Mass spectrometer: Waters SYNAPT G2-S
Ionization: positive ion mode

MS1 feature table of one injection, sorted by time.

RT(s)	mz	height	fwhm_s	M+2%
790	179.063	4.3e2	1	-
790	280.096	2.9e2	4	-
790	159.116	3.3e2	4	-
793	355.065	2.6e2	4	-
793	221.153	3.7e2	1	-
793	503.104	3.7e2	2	-
793	133.066	2.7e2	4	-
794	429.090	2.7e2	1	-
795	159.116	2.6e2	3	-
795	503.107	2.6e2	2	-
797	105.033	3.8e2	2	-
797	119.085	2.6e2	2	-
797	159.114	3.8e2	1	-
798	135.117	2.6e2	1	-
798	133.064	3.7e2	1	-
798	172.153	2.8e2	1	-
798	119.086	3.7e2	1	-
798	207.031	2.6e2	1	-
798	371.098	3.3e2	1	-
799	105.033	3.6e2	4	-
799	280.098	2.5e2	2	-
799	79.054	2.5e2	1	-
799	133.065	3.9e2	1	-
800	119.085	3.2e2	2	-
800	105.071	3.2e2	1	-
801	429.086	2.9e2	2	-
802	503.108	3.2e2	3	-
802	179.064	3.1e2	2	-
802	187.125	3.7e2	1	-
802	133.063	2.4e2	1	-
802	235.167	3.6e2	1	-
802	105.034	2.9e2	4	-
803	122.060	3.7e2	1	-
803	220.111	3.3e2	1	-
803	119.085	3.1e2	1	-
804	280.094	2.6e2	4	-
804	219.177	3.7e2	2	-
805	105.034	4.0e2	2	-
805	503.109	3.3e2	1	-
805	235.168	3.2e2	2	-
